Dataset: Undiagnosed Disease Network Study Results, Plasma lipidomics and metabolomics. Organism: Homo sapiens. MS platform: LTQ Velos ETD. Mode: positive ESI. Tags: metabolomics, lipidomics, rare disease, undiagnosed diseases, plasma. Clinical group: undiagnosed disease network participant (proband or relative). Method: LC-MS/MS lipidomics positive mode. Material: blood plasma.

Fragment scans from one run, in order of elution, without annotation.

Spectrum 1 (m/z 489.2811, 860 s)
n	m/z	Int. [%]
1	317.0299	22
2	327.3009	28
3	328.2978	50
4	335.1535	7
5	359.2413	11
6	377.1824	21
7	401.3134	20
8	415.3721	9
9	429.4331	23
10	431.3752	25
11	433.2732	10
12	443.2862	12
13	453.3784	11
14	454.4231	10
15	470.5152	9
16	471.3870	100
17	472.3035	40
18	480.8322	54

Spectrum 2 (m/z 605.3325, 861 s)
n	m/z	Int. [%]
1	289.2455	17
2	417.2290	18
3	419.2572	11
4	459.2314	11
5	475.3082	53
6	491.3375	13
7	503.1439	12
8	517.1512	19
9	529.3843	14
10	531.3194	16
11	545.3196	45
12	547.2755	26
13	559.4504	11
14	570.3058	15
15	586.6682	27
16	587.4414	100
17	588.3795	40
18	596.9745	15

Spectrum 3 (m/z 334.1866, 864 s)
n	m/z	Int. [%]
1	99.0416	16
2	101.0318	37
3	109.1292	10
4	111.1446	11
5	113.0810	17
6	115.0913	14
7	141.1486	8
8	149.1971	16
9	157.1498	13
10	167.2073	12
11	169.0472	16
12	171.1323	15
13	204.2512	10
14	218.1678	8
15	274.1299	11
16	299.2831	17
17	316.2570	63
18	317.2299	100

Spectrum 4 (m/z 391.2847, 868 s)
n	m/z	Int. [%]
1	71.0914	22
2	97.0620	16
3	99.0545	19
4	113.1290	61
5	149.0028	100
6	150.0763	48
7	157.1404	21
8	167.0526	23
9	167.9839	11
10	261.1680	12
11	262.1459	17
12	279.0728	59
13	280.2065	94
14	332.3372	12
15	341.1646	12
16	357.2930	17
17	374.2276	73
18	375.2682	75

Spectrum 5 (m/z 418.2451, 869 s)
n	m/z	Int. [%]
1	113.0669	8
2	123.0906	8
3	149.0646	19
4	261.0645	11
5	275.0984	86
6	289.1158	10
7	293.1771	31
8	305.1814	6
9	307.3087	6
10	319.2465	10
11	357.3264	7
12	359.2030	13
13	361.3502	10
14	363.1394	21
15	373.3940	6
16	383.3463	12
17	401.2551	100
18	402.2404	25

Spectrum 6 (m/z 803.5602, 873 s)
n	m/z	Int. [%]
1	184.0497	9
2	203.1172	6
3	204.1100	4
4	219.1486	100
5	220.1413	73
6	221.1234	17
7	560.5019	2
8	561.3678	3
9	562.3327	3
10	617.3937	2
11	673.5738	4
12	729.6876	7
13	730.5624	13
14	784.6344	8
15	785.7325	25
16	786.5598	65

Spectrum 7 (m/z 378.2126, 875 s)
n	m/z	Int. [%]
1	99.0930	52
2	111.0628	30
3	113.1112	41
4	115.0694	53
5	125.1579	13
6	137.1340	16
7	141.1320	23
8	157.1346	49
9	171.1809	10
10	191.1913	12
11	248.2483	54
12	290.2845	13
13	318.2788	32
14	320.2861	11
15	327.1494	9
16	343.1845	24
17	360.2916	100
18	361.3067	83

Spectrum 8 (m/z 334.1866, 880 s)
n	m/z	Int. [%]
1	97.1038	28
2	99.1132	25
3	101.0769	39
4	109.1160	17
5	111.1353	16
6	113.0941	21
7	115.1423	29
8	123.1284	11
9	149.0847	10
10	157.1043	12
11	167.1651	24
12	169.1735	15
13	171.0832	16
14	215.2538	15
15	257.2910	10
16	299.1986	16
17	316.2850	77
18	317.1898	100

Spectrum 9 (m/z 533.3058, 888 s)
n	m/z	Int. [%]
1	251.1671	7
2	255.1539	8
3	343.2691	13
4	403.2648	23
5	445.3499	10
6	457.3219	8
7	459.2651	9
8	473.2629	33
9	475.3021	37
10	487.3853	14
11	489.3024	14
12	497.4152	17
13	498.3854	13
14	515.2947	100
15	516.3759	47
16	524.7772	49
17	525.5281	13
18	527.0632	14

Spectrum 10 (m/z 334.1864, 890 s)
n	m/z	Int. [%]
1	99.0627	18
2	101.1055	45
3	109.0780	33
4	113.1324	20
5	125.0732	9
6	157.1759	13
7	167.1723	10
8	169.0378	35
9	171.1925	40
10	187.1531	12
11	204.2405	9
12	215.1146	21
13	257.2095	10
14	274.2192	18
15	275.2670	8
16	299.2592	29
17	316.2890	79
18	317.1535	100

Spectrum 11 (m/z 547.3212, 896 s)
n	m/z	Int. [%]
1	305.2274	7
2	309.2984	6
3	415.3342	7
4	417.2209	29
5	433.2740	10
6	459.2929	15
7	471.4349	6
8	487.3819	32
9	489.1525	25
10	501.4796	8
11	503.2849	15
12	511.5583	15
13	512.4420	12
14	517.5089	9
15	528.5121	24
16	529.4429	100
17	530.3774	75
18	539.0099	9

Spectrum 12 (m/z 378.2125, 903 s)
n	m/z	Int. [%]
1	99.1381	52
2	101.1047	26
3	111.0750	25
4	113.0094	49
5	115.1015	59
6	123.1217	41
7	137.0635	31
8	141.0946	28
9	155.1373	17
10	157.1474	44
11	193.1264	13
12	248.1681	51
13	318.2262	23
14	319.2560	14
15	320.3417	16
16	343.0914	24
17	360.2759	100
18	361.1749	86

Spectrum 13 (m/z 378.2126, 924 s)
n	m/z	Int. [%]
1	95.1195	20
2	97.1317	48
3	99.1266	62
4	101.1282	24
5	113.1513	64
6	123.1215	33
7	136.9966	18
8	141.1718	25
9	157.1215	43
10	171.0795	16
11	248.1750	48
12	318.2940	20
13	327.3120	13
14	336.2641	14
15	343.2797	17
16	359.7095	14
17	360.3600	96
18	361.2354	100

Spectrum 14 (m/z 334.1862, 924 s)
n	m/z	Int. [%]
1	99.1078	25
2	101.1180	24
3	109.0793	20
4	113.0749	28
5	115.1135	31
6	141.1238	9
7	149.0591	26
8	157.0833	23
9	167.0987	15
10	169.1075	28
11	171.1383	30
12	187.0432	13
13	215.1588	27
14	274.1617	10
15	288.3127	10
16	299.3131	14
17	316.2340	74
18	317.1745	100

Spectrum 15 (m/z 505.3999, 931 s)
n	m/z	Int. [%]
1	291.1243	7
2	375.2412	11
3	379.3716	8
4	391.2768	8
5	403.3503	6
6	407.3591	5
7	417.2427	9
8	429.4453	6
9	445.4434	17
10	447.4224	12
11	459.3756	9
12	461.4571	5
13	469.4016	11
14	470.3400	16
15	487.3546	100
16	488.3819	33
17	496.4615	14
18	497.2398	12

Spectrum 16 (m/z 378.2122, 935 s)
n	m/z	Int. [%]
1	97.0969	48
2	99.0728	74
3	101.1227	23
4	111.1022	24
5	113.0956	34
6	115.0102	44
7	123.1104	17
8	131.1325	17
9	141.0753	26
10	157.1000	30
11	248.2129	29
12	318.1654	23
13	336.3127	13
14	342.2802	20
15	343.1815	22
16	360.3064	100
17	361.2709	71
18	369.4388	68

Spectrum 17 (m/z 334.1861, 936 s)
n	m/z	Int. [%]
1	97.1047	23
2	101.0599	27
3	109.1061	11
4	111.1272	10
5	113.1092	17
6	115.1343	25
7	123.1493	11
8	141.1163	11
9	149.0544	16
10	157.1193	12
11	169.1101	31
12	171.1784	30
13	204.2335	12
14	215.1295	13
15	271.0854	13
16	299.2237	15
17	316.3185	70
18	317.1380	100

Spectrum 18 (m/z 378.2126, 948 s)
n	m/z	Int. [%]
1	95.1068	12
2	97.0983	25
3	101.1014	18
4	109.1318	9
5	111.1037	10
6	113.1105	31
7	115.1011	34
8	123.0802	15
9	125.0947	10
10	141.1339	32
11	157.0989	29
12	227.2456	11
13	247.2834	9
14	248.1592	16
15	318.3333	29
16	343.2525	21
17	360.1855	100
18	361.1951	80

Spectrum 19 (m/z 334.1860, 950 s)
n	m/z	Int. [%]
1	101.0586	42
2	111.0961	14
3	113.1354	18
4	115.0699	19
5	141.0333	9
6	149.0982	18
7	164.2108	9
8	167.0653	9
9	169.1357	21
10	171.0864	36
11	204.2122	16
12	257.1913	11
13	274.2627	26
14	288.2605	10
15	292.2847	7
16	299.1331	22
17	316.2375	60
18	317.2724	100

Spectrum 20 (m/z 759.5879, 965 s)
n	m/z	Int. [%]
1	184.1387	52
2	282.0237	33
3	430.2066	30
4	502.3012	30
5	504.1602	51
6	505.2609	30
7	618.8562	69
8	619.6309	65
9	621.6569	28
10	629.5192	50
11	671.5391	39
12	683.2687	30
13	699.6286	63
14	700.6027	88
15	701.6093	50
16	729.7584	66
17	741.4752	100
18	742.5668	68

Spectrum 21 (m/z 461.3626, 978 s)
n	m/z	Int. [%]
1	83.1078	12
2	85.0876	46
3	113.1274	5
4	141.0930	86
5	149.0068	7
6	155.1072	50
7	167.0858	3
8	255.1463	3
9	289.0590	100
10	301.8437	5
11	303.1240	75
12	307.1566	51
13	321.1587	38
14	401.1801	6
15	405.2198	4
16	426.3237	4
17	443.2503	28
18	444.3282	9

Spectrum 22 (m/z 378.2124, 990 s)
n	m/z	Int. [%]
1	96.9970	72
2	99.0503	74
3	111.0758	40
4	113.0552	42
5	115.0444	54
6	125.0547	18
7	141.1521	32
8	155.0533	23
9	157.1447	68
10	159.0755	21
11	171.1796	24
12	248.1428	44
13	333.1653	17
14	343.3293	28
15	359.7360	23
16	360.4322	71
17	361.3020	100
18	369.1975	22

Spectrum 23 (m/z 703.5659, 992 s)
n	m/z	Int. [%]
1	184.0572	100
2	185.0468	25
3	186.0636	10
4	684.6282	6
5	685.6439	12

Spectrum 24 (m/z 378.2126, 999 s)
n	m/z	Int. [%]
1	97.0445	35
2	98.9962	52
3	101.1178	14
4	113.0327	30
5	115.0832	50
6	123.0984	45
7	137.1201	16
8	141.1404	18
9	142.0764	26
10	157.1312	37
11	177.2202	14
12	231.1574	14
13	248.1632	44
14	318.1573	19
15	342.3162	14
16	343.2570	17
17	360.2968	100
18	361.2409	74

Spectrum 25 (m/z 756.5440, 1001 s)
n	m/z	Int. [%]
1	184.0461	100
2	185.0266	23
3	186.0345	6

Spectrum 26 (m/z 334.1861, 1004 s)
n	m/z	Int. [%]
1	101.0972	40
2	109.0980	24
3	113.0620	39
4	115.1160	22
5	123.1072	13
6	149.1115	26
7	155.1881	14
8	157.2037	20
9	167.0173	18
10	169.1365	28
11	171.0991	28
12	187.1172	13
13	215.2066	39
14	274.0911	26
15	289.7202	13
16	299.2860	18
17	316.2053	88
18	317.1572	100

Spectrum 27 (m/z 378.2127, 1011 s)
n	m/z	Int. [%]
1	99.0767	77
2	101.1008	44
3	111.0519	42
4	113.0381	55
5	115.1512	63
6	123.1419	26
7	125.1347	20
8	131.0747	15
9	141.1785	27
10	157.1250	41
11	195.0987	20
12	231.2512	14
13	248.1798	46
14	318.2142	19
15	342.7068	19
16	360.2625	78
17	361.1810	100
18	369.6885	16

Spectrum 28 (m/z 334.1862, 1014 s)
n	m/z	Int. [%]
1	97.0448	34
2	99.1339	29
3	101.1143	37
4	113.0566	20
5	115.1179	20
6	123.0484	13
7	137.0963	18
8	149.0589	13
9	155.1678	11
10	157.1407	13
11	169.0500	24
12	171.0600	32
13	215.2383	21
14	274.2431	26
15	298.1777	10
16	299.1976	19
17	316.2358	79
18	317.2041	100

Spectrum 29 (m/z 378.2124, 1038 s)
n	m/z	Int. [%]
1	97.1111	41
2	99.0510	55
3	101.1287	40
4	113.0751	49
5	123.1387	40
6	141.0500	16
7	142.1493	21
8	155.1645	16
9	157.0726	57
10	227.2292	12
11	248.2074	48
12	297.2738	17
13	318.2494	20
14	332.2700	25
15	343.2913	16
16	359.3160	13
17	360.2357	97
18	361.1274	100

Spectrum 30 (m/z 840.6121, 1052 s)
n	m/z	Int. [%]
1	184.1032	21
2	468.3744	3
3	524.4590	8
4	653.8019	7
5	654.6791	7
6	655.6697	23
7	656.5411	3
8	657.5506	13
9	769.6339	4
10	780.4947	9
11	781.5577	100
12	782.6313	44
13	796.7098	5
14	802.5842	87
15	803.6669	19
16	804.8572	3
17	822.5980	6
18	823.6947	4

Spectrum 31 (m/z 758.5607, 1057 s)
n	m/z	Int. [%]
1	184.0558	100
2	185.0232	20
3	186.0474	4

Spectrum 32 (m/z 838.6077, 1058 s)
n	m/z	Int. [%]
1	478.4171	6
2	500.2817	10
3	502.3546	3
4	558.2691	4
5	573.5396	2
6	582.3083	5
7	653.5703	100
8	654.3063	3
9	655.5648	4
10	708.3689	3
11	762.7524	3
12	775.6752	3
13	778.5880	36
14	779.5712	9
15	780.6705	25
16	802.5057	4
17	804.5971	2
18	820.5157	10

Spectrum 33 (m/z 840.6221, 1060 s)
n	m/z	Int. [%]
1	478.4429	4
2	500.3881	3
3	502.4588	5
4	655.6577	4
5	657.5575	11
6	780.6548	8
7	781.6188	66
8	782.6566	100
9	804.7496	4

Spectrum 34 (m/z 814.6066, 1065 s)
n	m/z	Int. [%]
1	133.1004	4
2	184.0735	100
3	266.9924	4
4	268.7981	3
5	282.0074	4
6	283.3273	4
7	373.1650	5
8	443.2517	6
9	502.3292	39
10	503.3341	18
11	504.3417	10
12	505.3516	4
13	519.2657	4
14	524.3146	10
15	629.5424	12
16	683.2711	4
17	814.6075	8

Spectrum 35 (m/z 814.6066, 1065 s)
n	m/z	Int. [%]
1	184.0640	2
2	502.4082	11
3	503.4106	4
4	504.3311	2
5	524.4378	3
6	627.5664	5
7	628.6093	7
8	629.6345	44
9	673.3388	21
10	674.1623	15
11	675.1320	3
12	754.4876	7
13	755.6487	14
14	756.6558	100

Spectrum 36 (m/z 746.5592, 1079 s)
n	m/z	Int. [%]
1	184.0696	100
2	185.0458	22
3	186.0197	5
4	622.5284	5

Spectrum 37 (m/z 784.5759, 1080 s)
n	m/z	Int. [%]
1	184.0412	100
2	185.0271	16
3	186.0698	3
4	724.5619	12
5	725.5389	13

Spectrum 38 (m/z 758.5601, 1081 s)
n	m/z	Int. [%]
1	184.0355	100
2	185.0584	22
3	186.0148	6

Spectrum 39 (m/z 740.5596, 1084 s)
n	m/z	Int. [%]
1	184.0614	100
2	598.5967	2
3	599.6112	22
4	681.6342	3
5	723.5522	6

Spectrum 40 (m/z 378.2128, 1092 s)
n	m/z	Int. [%]
1	99.0980	46
2	111.1067	11
3	113.0678	32
4	115.0790	26
5	123.1598	35
6	125.1490	8
7	137.1239	9
8	141.1801	19
9	157.0753	44
10	231.2025	14
11	248.2071	19
12	290.3380	11
13	318.1636	15
14	319.1820	14
15	342.3241	12
16	343.2727	20
17	360.2307	100
18	361.3495	91

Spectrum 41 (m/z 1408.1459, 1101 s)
n	m/z	Int. [%]
1	685.6305	2
2	686.6349	3
3	703.6947	90
4	704.6129	100
5	705.5569	20
6	717.5793	3
7	718.6252	4
8	886.1700	6
9	886.8729	64
10	887.7222	76
11	888.6454	21

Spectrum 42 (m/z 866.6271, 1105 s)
n	m/z	Int. [%]
1	807.9016	23
2	808.7029	100
3	815.7928	2
4	828.6989	24
5	829.6419	14
6	848.8546	8

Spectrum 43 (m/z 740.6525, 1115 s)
n	m/z	Int. [%]
1	184.0567	100
2	185.0450	25
3	186.0196	8
4	599.6122	4
5	710.7739	18
6	722.6934	15
7	740.6627	14

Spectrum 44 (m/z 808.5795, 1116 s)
n	m/z	Int. [%]
1	184.0559	100
2	185.0458	13
3	186.1518	2
4	749.6229	6

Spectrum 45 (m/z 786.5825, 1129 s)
n	m/z	Int. [%]
1	120.9661	2
2	124.9999	4
3	164.0085	4
4	184.0736	100
5	185.0772	40
6	186.0780	37
7	187.0814	7
8	623.5051	4
9	645.4865	11

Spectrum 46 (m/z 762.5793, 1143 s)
n	m/z	Int. [%]
1	125.0000	3
2	184.0736	100
3	185.0772	42
4	186.0779	45
5	187.0813	10

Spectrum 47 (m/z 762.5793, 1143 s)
n	m/z	Int. [%]
1	184.0606	100
2	185.0820	55
3	186.0762	53
4	187.0763	12
5	188.1397	2

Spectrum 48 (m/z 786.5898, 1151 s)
n	m/z	Int. [%]
1	184.0683	100
2	185.0515	17
3	186.0587	4

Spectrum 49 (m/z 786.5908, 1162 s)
n	m/z	Int. [%]
1	184.0694	100
2	185.0620	18
3	186.0805	4

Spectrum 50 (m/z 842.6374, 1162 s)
n	m/z	Int. [%]
1	119.9158	2
2	146.9819	35
3	184.0735	29
4	415.9703	2
5	436.0012	2
6	452.8377	2
7	513.2373	4
8	637.5197	16
9	659.5013	100
10	783.4945	17

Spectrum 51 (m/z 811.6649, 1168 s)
n	m/z	Int. [%]
1	184.0823	61
2	185.0583	18
3	186.1969	7
4	753.6523	100
5	754.3363	3

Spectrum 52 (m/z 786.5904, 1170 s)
n	m/z	Int. [%]
1	184.0437	100
2	185.0482	19
3	186.0404	4

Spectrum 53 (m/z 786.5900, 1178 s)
n	m/z	Int. [%]
1	184.0858	100
2	185.0508	18
3	186.1437	3

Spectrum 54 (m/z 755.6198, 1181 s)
n	m/z	Int. [%]
1	184.0595	100
2	185.0268	24
3	186.0445	7
4	631.5275	16
5	696.5738	4

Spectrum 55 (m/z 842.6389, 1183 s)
n	m/z	Int. [%]
1	184.0845	15
2	550.4821	3
3	659.7048	2
4	782.6635	16
5	783.7034	100
6	784.7401	33

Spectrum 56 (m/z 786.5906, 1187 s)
n	m/z	Int. [%]
1	184.0716	100
2	185.0374	17
3	186.0575	5
4	743.4354	14

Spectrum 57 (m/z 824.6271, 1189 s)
n	m/z	Int. [%]
1	184.1013	10
2	641.5610	5
3	689.0807	2
4	764.7748	12
5	765.5319	100
6	766.5956	14
7	806.6454	4

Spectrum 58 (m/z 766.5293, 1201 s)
n	m/z	Int. [%]
1	184.0695	11
2	625.5714	100
3	705.5782	4
4	706.5811	45
5	707.5325	19

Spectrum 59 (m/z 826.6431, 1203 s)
n	m/z	Int. [%]
1	184.0267	15
2	307.1660	4
3	462.4088	11
4	464.3361	11
5	465.5612	4
6	643.6123	5
7	685.6930	4
8	739.3460	4
9	766.1649	5
10	767.5316	100
11	768.6082	43
12	790.7401	5
13	795.6315	4
14	796.7778	7
15	806.6202	5
16	807.6070	4
17	808.6060	10
18	809.6125	8

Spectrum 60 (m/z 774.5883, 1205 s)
n	m/z	Int. [%]
1	184.0865	100
2	185.0564	21
3	186.0645	5
4	385.3239	14
5	390.3093	49
6	730.6055	3
7	756.6949	11

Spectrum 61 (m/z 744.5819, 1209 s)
n	m/z	Int. [%]
1	184.0712	100
2	185.0681	16
3	186.0918	5
4	502.4035	2
5	503.3678	3
6	504.4543	2

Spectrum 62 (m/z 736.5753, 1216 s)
n	m/z	Int. [%]
1	125.0000	4
2	184.0736	100
3	185.0771	25
4	186.0778	10

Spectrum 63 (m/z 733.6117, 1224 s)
n	m/z	Int. [%]
1	124.9999	2
2	184.0734	100
3	185.0770	25
4	186.0778	11

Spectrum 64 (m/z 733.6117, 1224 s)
n	m/z	Int. [%]
1	184.0479	100
2	185.0620	30
3	186.1234	11
4	715.6363	16

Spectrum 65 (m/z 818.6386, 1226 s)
n	m/z	Int. [%]
1	184.0973	37
2	458.3971	3
3	478.4171	2
4	504.3765	2
5	676.0629	2
6	689.8326	3
7	759.6309	19
8	760.7189	100

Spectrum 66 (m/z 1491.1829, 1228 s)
n	m/z	Int. [%]
1	731.6318	52
2	732.6477	36
3	745.6237	3
4	746.6815	2
5	760.6626	69
6	761.6205	52
7	774.6648	10
8	775.6528	8
9	943.7097	100
10	944.7047	85

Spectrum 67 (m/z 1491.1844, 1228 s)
n	m/z	Int. [%]
1	731.6294	49
2	745.6371	3
3	760.6356	69
4	774.6461	8
5	943.6749	100

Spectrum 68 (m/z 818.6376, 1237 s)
n	m/z	Int. [%]
1	184.0830	18
2	759.8409	12
3	760.7980	100
4	801.6870	4

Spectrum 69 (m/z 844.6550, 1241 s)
n	m/z	Int. [%]
1	184.0291	25
2	478.3725	3
3	504.4266	4
4	505.4447	2
5	506.4445	2
6	526.4144	7
7	527.2994	4
8	588.4720	3
9	659.7507	25
10	661.6835	3
11	702.2159	6
12	726.6542	2
13	784.8330	12
14	785.7911	39
15	786.7387	100
16	814.1525	5
17	814.7830	7
18	832.7795	7

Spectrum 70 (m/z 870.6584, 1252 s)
n	m/z	Int. [%]
1	307.3250	3
2	504.4790	2
3	506.4106	2
4	526.3495	3
5	687.6182	3
6	806.5130	3
7	809.7430	3
8	810.6530	13
9	811.6321	78
10	812.7309	100
11	832.7619	93
12	833.6439	28
13	840.1876	3
14	841.6187	2
15	852.8004	5
16	853.7587	3
17	862.2188	3

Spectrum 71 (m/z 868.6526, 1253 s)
n	m/z	Int. [%]
1	502.4296	8
2	504.3300	4
3	568.8268	2
4	584.4511	4
5	808.6733	10
6	809.6691	16
7	810.7159	100
8	868.6594	15

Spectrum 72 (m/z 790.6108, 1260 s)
n	m/z	Int. [%]
1	124.9999	4
2	184.0735	100
3	185.0771	40
4	186.0778	41
5	187.0812	9

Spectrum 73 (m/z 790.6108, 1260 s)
n	m/z	Int. [%]
1	184.0550	100
2	185.0886	43
3	186.0740	39
4	187.0854	7

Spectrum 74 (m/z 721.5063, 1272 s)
n	m/z	Int. [%]
1	105.0462	2
2	184.0736	100
3	185.0768	17
4	186.0783	10
5	280.2996	10
6	401.1765	2
7	460.3237	2
8	470.5381	2
9	655.3798	2
